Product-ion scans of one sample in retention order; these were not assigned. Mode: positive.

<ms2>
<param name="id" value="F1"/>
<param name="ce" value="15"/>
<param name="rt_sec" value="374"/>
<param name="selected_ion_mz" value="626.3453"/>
<Mz>116.9917 138.0645 157.1002 159.1144 176.0407 208.0109 209.0849 242.8018 263.1147 279.2108 280.0929 307.1177 323.1165 336.1369 350.1287 353.1469 368.0352 370.1513 375.1888 376.1873 387.1818 401.0930 410.0728 448.1711 448.1996 451.1000 451.1759 453.2534 463.1898 468.1647 480.2537 488.3577 559.3318 573.4529 581.2286 626.3429</Mz>
<i>2 2 2 2 2 1 2 2 2 2 2 2 2 2 1 3 1 2 2 2 2 2 2 2 2 2 2 2 2 2 2 1 2 2 2 100</i>
</ms2>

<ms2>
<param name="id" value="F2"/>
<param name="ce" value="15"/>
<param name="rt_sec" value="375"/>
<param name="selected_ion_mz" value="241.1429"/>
<Mz>109.0550 110.9772 115.0558 117.0551 119.0492 120.0674 121.0622 124.0074 124.9938 127.0540 128.9635 129.0717 131.0912 137.0342 139.0533 140.0457 142.0771 153.0583 154.0635 155.0825 158.0944 165.0697 167.0572 167.0819 170.1057 171.0457 179.0881 182.1089 184.1202 186.0361 195.0775 205.0838 211.0879 214.0363 215.0728 227.0236</Mz>
<i>84 38 58 30 44 35 67 45 78 33 53 80 30 84 33 76 31 75 60 35 31 67 38 40 67 38 58 55 45 38 100 35 51 36 58 47</i>
</ms2>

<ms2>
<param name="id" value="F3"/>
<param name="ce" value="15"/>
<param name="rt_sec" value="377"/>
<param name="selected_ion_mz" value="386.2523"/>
<Mz>107.0812 109.1034 115.0545 123.0800 134.0985 141.9938 143.0836 146.1593 147.1141 147.9936 161.1329 165.0912 175.0804 179.1440 183.0670 187.1556 189.1281 201.1417 208.1060 208.9763 211.2578 213.0973 215.0770 219.0089 254.1254 261.0837 263.1396 264.1225 266.9609 291.9705 292.1386 298.1468 305.1199 325.2809 380.7217 386.2494</Mz>
<i>26 11 9 11 11 10 18 14 14 13 31 11 10 27 11 16 11 10 11 16 9 11 12 11 11 10 12 11 11 13 14 11 15 11 19 100</i>
</ms2>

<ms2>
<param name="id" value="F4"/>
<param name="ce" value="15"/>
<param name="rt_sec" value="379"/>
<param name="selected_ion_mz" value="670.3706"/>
<Mz>131.0164 135.1192 147.9941 149.9599 172.0858 173.0323 192.9223 204.0896 205.0164 244.0766 244.0843 256.0692 261.0996 271.2084 273.1105 292.0674 311.1191 321.1950 338.7647 344.0506 354.1027 405.1480 427.2382 443.7210 452.2744 462.1715 463.1985 493.2310 495.2175 522.1202 546.1462 557.7765 596.7932 602.1256 654.1861 670.3733</Mz>
<i>28 26 30 27 23 31 35 26 25 28 22 26 21 23 26 29 24 37 100 25 38 22 67 38 31 27 30 46 23 22 26 32 23 28 31 58</i>
</ms2>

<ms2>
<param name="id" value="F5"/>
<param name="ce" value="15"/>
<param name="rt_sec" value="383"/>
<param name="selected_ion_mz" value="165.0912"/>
<Mz>109.0799 115.0541 120.0528 120.0812 123.9560 128.0545 139.0510 141.0701 148.0498 152.0584 153.0618 153.0667 154.0745 162.0504 163.0535 165.0916</Mz>
<i>69 83 100 60 77 63 63 91 48 49 39 56 71 54 46 54</i>
</ms2>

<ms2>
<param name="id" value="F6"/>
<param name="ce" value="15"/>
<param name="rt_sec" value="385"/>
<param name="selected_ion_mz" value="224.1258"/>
<Mz>126.0541 126.9731 128.0589 133.0681 134.0942 138.0100 151.0521 153.0669 155.0498 157.0648 158.1454 165.0711 165.1270 167.0836 169.0993 179.0796 181.0632 182.0206 188.1858 193.1075 198.0912 200.0602 202.0372 207.0099 207.0698 211.0798</Mz>
<i>35 41 35 92 35 46 33 48 46 46 41 100 33 48 59 57 37 35 70 37 31 98 89 35 57 57</i>
</ms2>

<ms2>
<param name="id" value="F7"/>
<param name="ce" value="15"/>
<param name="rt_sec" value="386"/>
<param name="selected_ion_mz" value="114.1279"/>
<Mz>106.8108</Mz>
<i>100</i>
</ms2>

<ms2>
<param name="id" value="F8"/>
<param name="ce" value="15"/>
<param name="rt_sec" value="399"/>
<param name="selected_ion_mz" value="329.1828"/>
<Mz>110.9785 117.0695 119.0476 122.1049 130.0646 147.0443 151.0011 152.0601 159.0835 161.1309 164.0800 165.1478 169.1004 171.0300 172.8648 174.0700 175.1490 178.8803 181.1020 183.1385 189.1245 191.0842 200.0294 210.0839 211.0798 225.1301 227.1097 227.9073 244.1423 247.0984 253.0718 253.0863 267.8495 291.8681 311.1351 327.0696</Mz>
<i>36 82 38 53 41 42 42 34 38 48 41 45 35 39 38 47 56 48 68 58 64 36 68 41 36 38 41 39 100 52 52 48 44 71 41 47</i>
</ms2>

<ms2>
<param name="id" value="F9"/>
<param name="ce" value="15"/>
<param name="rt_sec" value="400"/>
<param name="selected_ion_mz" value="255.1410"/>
<Mz>109.1010 114.0668 115.0541 116.0619 119.0863 124.9885 127.0535 131.0204 131.0368 131.0863 133.9115 135.0118 143.0873 145.1012 147.0927 147.1178 148.1207 151.0541 159.1202 162.0292 167.0886 174.1392 174.9531 178.0751 184.0743 188.0928 198.1145 198.1390 201.0939 201.1310 209.1190 211.1244 213.1353 229.0743 229.1695 233.7379</Mz>
<i>50 67 44 61 57 41 100 57 35 57 36 35 37 46 56 100 48 43 48 78 61 44 46 46 37 67 63 56 41 41 52 50 44 37 52 41</i>
</ms2>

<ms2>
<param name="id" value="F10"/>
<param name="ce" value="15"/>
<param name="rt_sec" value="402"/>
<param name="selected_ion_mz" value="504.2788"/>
<Mz>149.1316 166.1778 235.8611 269.1753 327.1423 329.1725 330.1757 331.1866 504.2780</Mz>
<i>4 17 13 9 6 100 22 5 68</i>
</ms2>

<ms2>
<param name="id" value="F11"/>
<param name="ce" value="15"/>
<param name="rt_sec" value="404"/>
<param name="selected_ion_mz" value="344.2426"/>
<Mz>105.0682 119.0861 122.9753 124.9909 130.0750 141.0710 144.0983 147.0013 153.0228 160.9916 161.1311 181.0436 183.0800 191.1759 193.1047 197.1148 198.0668 203.8618 207.1146 209.9400 227.1764 239.0741 239.1820 240.0991 241.1976 247.1190 254.0833 265.2178 270.2028 281.2308 283.1250 285.1079 285.1239 290.1296 305.0962 305.1413</Mz>
<i>35 100 52 33 33 47 42 47 38 39 38 48 30 39 42 52 30 42 33 36 33 35 32 32 38 39 47 35 33 45 32 35 59 44 41 36</i>
</ms2>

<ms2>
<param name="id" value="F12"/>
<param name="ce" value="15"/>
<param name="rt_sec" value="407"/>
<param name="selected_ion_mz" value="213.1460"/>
<Mz>101.9398 105.0713 115.0551 119.0832 120.9696 128.0505 128.0638 133.0669 133.9560 134.0936 143.0867 145.0732 145.1022 153.0714 155.9493 159.0816 160.0872 166.0167 171.1149 173.1320 174.0709 175.1079 183.1176 186.0127</Mz>
<i>59 89 89 35 43 37 80 30 37 83 48 54 41 43 37 67 46 59 85 72 100 70 93 41</i>
</ms2>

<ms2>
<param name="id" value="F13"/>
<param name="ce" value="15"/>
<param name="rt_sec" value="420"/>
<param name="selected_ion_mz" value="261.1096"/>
<Mz>105.0686 109.0990 112.9950 120.0830 132.9045 133.0635 137.9630 144.0917 146.1024 147.1137 151.9217 159.1193 159.9646 160.0504 163.1133 175.0755 178.9685 180.9446 192.0704 193.1020 197.1313 200.0123 200.1128 203.0731 205.1523 209.0854 217.1909 223.1288 223.1353 236.1447 245.0767 245.7467 246.1319 259.0789</Mz>
<i>25 30 35 100 72 75 30 23 80 37 25 25 25 38 25 45 45 32 73 25 47 27 31 45 32 65 38 76 64 23 47 45 32 43</i>
</ms2>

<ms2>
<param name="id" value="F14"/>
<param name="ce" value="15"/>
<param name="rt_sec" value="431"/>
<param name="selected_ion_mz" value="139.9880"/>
<Mz>100.9519 100.9581</Mz>
<i>37 100</i>
</ms2>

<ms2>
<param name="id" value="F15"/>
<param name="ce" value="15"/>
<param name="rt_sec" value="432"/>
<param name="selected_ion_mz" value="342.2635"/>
<Mz>105.0727 109.0633 110.9968 122.1067 126.9754 135.0800 137.9860 145.0576 145.1048 146.1030 147.1131 154.0767 154.9996 162.0002 163.1471 167.0828 169.1451 170.0837 171.1159 194.1111 195.8997 199.1663 215.0836 216.1441 239.0853 254.9933 264.3245 279.1656 284.0455 286.1082 286.1300 292.0887 297.1629 301.1727 325.2538 342.2682</Mz>
<i>56 31 26 26 20 38 27 45 37 19 26 29 17 25 17 33 19 17 27 29 19 17 25 17 25 29 23 19 23 23 32 21 23 23 26 100</i>
</ms2>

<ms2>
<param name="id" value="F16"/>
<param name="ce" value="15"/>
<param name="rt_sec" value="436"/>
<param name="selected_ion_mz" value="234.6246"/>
<Mz>120.0935 120.9975 124.9909 128.0663 135.0762 138.0683 149.1324 149.9068 150.9149 151.9079 165.0733 167.0857 170.9870 172.0145 174.1393 175.0257 177.0242 180.1892 182.0911 187.1111 192.0915 196.1406 204.0909 206.1288</Mz>
<i>57 32 49 61 30 62 36 64 100 30 34 43 51 49 66 49 49 72 32 32 40 51 36 30</i>
</ms2>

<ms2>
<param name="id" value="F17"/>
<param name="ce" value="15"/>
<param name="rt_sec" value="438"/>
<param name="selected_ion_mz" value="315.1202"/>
<Mz>103.8938 103.9430 113.0236 126.0763 127.0419 132.1344 140.9853 147.9993 149.8689 188.0898 188.8708 192.7799 195.1140 198.0909 203.0670 203.1073 210.8481 213.2062 223.9678 224.0373 225.1773 230.8831 231.2763 233.9233 235.9763 236.9027 237.2653 248.0302 256.1321 264.9809 271.3250 272.1739 273.1708 291.3402 292.9166 315.1178</Mz>
<i>37 50 48 39 33 55 35 35 45 60 32 58 61 44 63 79 32 55 37 66 39 55 56 39 34 48 47 45 35 45 34 37 37 52 50 100</i>
</ms2>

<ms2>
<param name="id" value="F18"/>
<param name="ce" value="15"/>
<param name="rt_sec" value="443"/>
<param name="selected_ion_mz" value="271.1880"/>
<Mz>105.0671 105.0710 116.0501 119.0857 127.0530 130.0750 132.9016 133.1030 139.8614 143.0873 146.9109 149.1340 158.9279 159.1231 161.1279 168.9261 171.1036 171.9959 173.0939 174.1003 174.1340 181.8801 183.1177 185.1366 189.1038 191.9382 201.1002 203.1796 213.1679 214.9459 215.8246 236.2039 236.9700 255.2080 256.1440 271.1915</Mz>
<i>17 28 19 17 25 14 19 16 14 15 16 31 21 16 16 47 17 13 30 27 16 16 24 24 20 14 24 23 14 19 26 26 15 42 25 100</i>
</ms2>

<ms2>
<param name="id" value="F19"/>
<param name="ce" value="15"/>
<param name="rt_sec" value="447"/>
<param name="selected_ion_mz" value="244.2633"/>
<Mz>115.0564 122.8628 131.0814 136.9300 142.0753 146.0646 147.1169 148.0837 160.0535 161.0950 165.0705 165.9210 168.0952 169.0662 198.1021 198.9704 204.0521 215.0816 216.1027 220.0959 227.2628 229.0949 244.2637</Mz>
<i>23 100 20 28 18 39 31 27 15 19 17 28 18 27 17 23 18 16 14 16 22 13 15</i>
</ms2>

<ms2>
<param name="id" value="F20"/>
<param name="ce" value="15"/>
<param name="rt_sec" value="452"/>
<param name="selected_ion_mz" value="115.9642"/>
<Mz>101.9858</Mz>
<i>100</i>
</ms2>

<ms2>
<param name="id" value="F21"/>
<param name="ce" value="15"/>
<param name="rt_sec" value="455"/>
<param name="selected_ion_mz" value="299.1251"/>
<Mz>100.9522 112.9029 117.9579 121.0640 126.8708 129.1022 132.0542 141.0701 143.0869 147.1174 152.0620 155.0514 157.8657 157.9001 161.1060 169.1033 188.0930 200.9651 219.0454 219.8827 225.0357 234.8971 235.0204 241.1207 284.0490</Mz>
<i>58 40 38 48 45 100 75 85 83 38 60 40 60 52 48 42 60 43 80 67 48 55 55 38 50</i>
</ms2>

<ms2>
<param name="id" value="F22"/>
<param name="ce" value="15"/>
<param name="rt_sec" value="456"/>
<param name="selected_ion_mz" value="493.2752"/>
<Mz>127.0038 146.1064 164.9868 175.0881 175.1112 179.0085 184.8609 193.0880 198.9228 200.1623 215.8386 229.0670 248.0339 263.0999 317.2473 319.2202 320.2520 320.8077 357.1646 373.0780 391.1664 391.1754 401.6940 408.1641 411.2282 418.2650 420.2063 435.7703 448.4374 452.0122 475.2679 476.2752 479.2496 484.2863 493.2763</Mz>
<i>4 6 6 4 5 4 8 5 4 9 4 5 6 6 6 6 4 4 4 5 9 3 6 8 9 7 5 4 9 15 4 8 12 8 100</i>
</ms2>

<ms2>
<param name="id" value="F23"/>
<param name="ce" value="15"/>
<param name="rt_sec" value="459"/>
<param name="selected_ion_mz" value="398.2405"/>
<Mz>398.2412</Mz>
<i>100</i>
</ms2>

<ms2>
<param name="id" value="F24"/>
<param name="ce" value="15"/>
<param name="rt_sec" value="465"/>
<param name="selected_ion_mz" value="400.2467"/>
<Mz>100.0222 117.0581 154.0771 160.0766 160.0841 170.0309 172.0895 175.0735 184.0327 211.8616 213.0530 213.0612 219.1708 219.1759 259.7825 265.7932 287.1680 297.0718 317.1733 321.3223 341.1494 341.8672 400.2444</Mz>
<i>29 35 33 75 82 41 39 29 31 65 46 62 54 52 49 37 49 37 35 29 33 53 100</i>
</ms2>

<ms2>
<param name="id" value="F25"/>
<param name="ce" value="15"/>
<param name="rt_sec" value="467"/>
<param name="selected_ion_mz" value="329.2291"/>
<Mz>146.0277 161.0775 161.0977 163.0173 163.1446 181.1355 185.8859 198.8288 208.9052 209.8733 210.8734 217.8371 218.8921 224.0720 231.0990 243.0112 243.2132 245.7957 258.1123 258.1562 260.1140 263.9289 267.8419 292.6857 313.1459 314.1411 329.2292</Mz>
<i>12 8 9 8 7 6 9 8 17 6 7 6 9 6 7 6 6 6 8 15 10 6 6 12 9 9 100</i>
</ms2>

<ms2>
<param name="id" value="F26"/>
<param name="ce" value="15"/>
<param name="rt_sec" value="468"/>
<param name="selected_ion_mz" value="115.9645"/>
<Mz>100.6210</Mz>
<i>100</i>
</ms2>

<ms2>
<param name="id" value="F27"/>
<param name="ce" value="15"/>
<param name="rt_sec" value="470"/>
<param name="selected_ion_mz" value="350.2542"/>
<Mz>105.0735 115.0941 115.0984 120.1606 124.1150 126.1701 131.0163 133.1034 134.8844 160.1199 170.0509 198.1297 211.1478 211.7927 213.0865 221.1203 239.7875 252.1115 277.8112 279.1087 280.2678 282.2063 284.2784 307.7838 343.9089</Mz>
<i>58 100 46 30 46 28 48 42 28 66 58 36 34 52 54 30 42 46 30 68 44 44 56 42 46</i>
</ms2>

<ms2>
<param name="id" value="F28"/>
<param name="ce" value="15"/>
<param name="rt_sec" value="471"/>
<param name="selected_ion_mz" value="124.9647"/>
<Mz>102.4599 108.4651 111.6731</Mz>
<i>42 100 54</i>
</ms2>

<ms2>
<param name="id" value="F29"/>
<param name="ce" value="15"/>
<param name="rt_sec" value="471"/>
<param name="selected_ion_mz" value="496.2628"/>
<Mz>126.9720 138.9731 172.0256 183.1994 197.0207 213.9269 218.0392 224.0045 224.7973 228.8019 230.9317 257.9810 275.0530 281.1493 351.8315 361.8195 386.9118 396.7667 404.0347 409.0141 433.5141 445.4462 456.1579 489.9064</Mz>
<i>16 30 24 16 29 45 27 31 20 33 16 30 20 100 16 22 26 20 23 20 39 16 25 21</i>
</ms2>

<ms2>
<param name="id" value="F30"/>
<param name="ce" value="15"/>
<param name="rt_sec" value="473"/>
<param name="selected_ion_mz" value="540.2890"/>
<Mz>101.0599 204.8194 204.9637 226.8282 233.0718 279.8433 291.1582 330.9549 342.1138 345.2599 362.7640 364.2522 365.2008 403.9425 424.4149 432.0746 461.1467 465.2628 476.0522 483.2297 491.1786 496.5221 501.0789 506.2958 525.3583 540.2866</Mz>
<i>5 10 4 4 4 6 7 9 4 6 7 6 6 6 11 9 7 7 5 6 7 6 5 14 4 100</i>
</ms2>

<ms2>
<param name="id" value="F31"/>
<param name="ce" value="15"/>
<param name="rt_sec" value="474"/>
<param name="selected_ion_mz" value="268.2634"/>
<Mz>100.9150 126.8777 128.9548 142.1635 149.0965 150.8552 153.8626 154.1620 155.1153 156.0153 160.1697 165.0530 168.8402 169.0316 169.1322 169.8942 171.0907 178.0132 190.8850 192.1461 195.9700 199.9706 204.9561 205.1882 213.1041 225.9767 230.8949 231.0526 236.8221 239.1791 243.8685 244.0571 244.2616 244.9697 261.8817 268.2630</Mz>
<i>3 7 3 3 6 3 4 4 3 3 4 5 3 3 4 3 3 3 3 3 3 4 3 6 3 4 6 3 3 3 3 4 4 4 4 100</i>
</ms2>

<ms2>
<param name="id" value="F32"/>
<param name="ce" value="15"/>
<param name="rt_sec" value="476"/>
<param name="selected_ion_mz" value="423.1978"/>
<Mz>184.0979 194.1522 218.2687 225.0099 267.0678 282.0157 293.0513 293.8038 300.7634 303.2304 311.1579 327.0733 329.8104 341.2653 342.7247 345.0526 357.2011 366.0470 371.3599 375.4478 386.1830 395.2954 397.8304 409.1006 423.2016</Mz>
<i>53 42 49 58 47 58 49 56 35 33 44 63 40 74 70 49 33 100 98 77 44 37 33 91 51</i>
</ms2>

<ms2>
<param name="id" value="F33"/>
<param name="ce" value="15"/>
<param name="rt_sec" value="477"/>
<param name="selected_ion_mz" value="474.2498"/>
<Mz>155.0868 170.0965 189.0331 228.8024 243.1396 252.7789 261.8494 263.0477 281.2197 304.9903 331.1649 332.1403 332.7906 368.7189 419.6933 460.1363</Mz>
<i>48 100 88 54 85 58 42 61 67 94 70 88 61 58 45 42</i>
</ms2>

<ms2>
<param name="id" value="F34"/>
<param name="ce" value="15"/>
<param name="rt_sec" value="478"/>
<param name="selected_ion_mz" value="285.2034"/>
<Mz>104.9299 114.9706 115.0545 117.0734 118.8730 124.0198 129.8956 130.0233 133.0672 137.9578 144.9199 146.1070 150.1174 152.1850 156.8759 156.8876 157.1032 161.0336 163.1876 175.0620 175.8596 176.0772 176.8572 186.8870 204.2165 205.1628 205.8509 215.8898 226.1750 228.1659 233.8928 268.7642 272.7321 285.2051</Mz>
<i>9 16 17 7 13 9 9 10 12 8 9 12 7 8 9 7 12 7 11 9 7 16 19 12 11 10 11 13 10 22 7 9 8 100</i>
</ms2>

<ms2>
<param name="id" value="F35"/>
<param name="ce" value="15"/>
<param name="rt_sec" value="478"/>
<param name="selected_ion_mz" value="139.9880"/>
<Mz>100.9557 129.9585 129.9776 131.9698</Mz>
<i>79 100 55 76</i>
</ms2>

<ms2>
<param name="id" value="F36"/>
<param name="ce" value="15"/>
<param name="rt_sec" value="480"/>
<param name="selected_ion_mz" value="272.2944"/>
<Mz>102.9493 106.0649 107.0858 109.0648 117.0565 117.0690 129.0699 148.9873 171.1164 194.1507 215.0841 225.8680 251.0864</Mz>
<i>58 63 50 63 47 50 84 100 82 55 50 58 55</i>
</ms2>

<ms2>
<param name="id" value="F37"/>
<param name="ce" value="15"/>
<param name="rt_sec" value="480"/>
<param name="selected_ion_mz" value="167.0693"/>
<Mz>108.9621</Mz>
<i>100</i>
</ms2>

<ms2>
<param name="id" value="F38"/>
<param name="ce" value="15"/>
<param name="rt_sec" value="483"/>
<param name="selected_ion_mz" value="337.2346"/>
<Mz>142.0854 177.9495 212.1416 224.1042 224.9147 227.1268 230.9969 256.2651 321.1969</Mz>
<i>73 62 81 54 100 77 62 58 54</i>
</ms2>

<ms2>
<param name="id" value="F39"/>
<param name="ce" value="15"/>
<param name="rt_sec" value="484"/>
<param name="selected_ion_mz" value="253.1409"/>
<Mz>106.0671 115.0564 115.9642 129.0673 145.0481 147.1165 158.0338 162.0448 171.8708 174.8610 175.0085 178.0715 179.0839 187.0993 199.1288 240.0918</Mz>
<i>54 28 20 30 20 26 39 30 100 42 26 28 20 46 25 48</i>
</ms2>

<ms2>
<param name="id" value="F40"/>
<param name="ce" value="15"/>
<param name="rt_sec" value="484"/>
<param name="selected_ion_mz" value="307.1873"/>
<Mz>146.1043 170.1541 174.1162 181.1686 192.1487 192.8680 210.8861 227.8792 273.1620</Mz>
<i>44 88 100 62 59 72 56 72 44</i>
</ms2>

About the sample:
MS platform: Waters SYNAPT G2-S
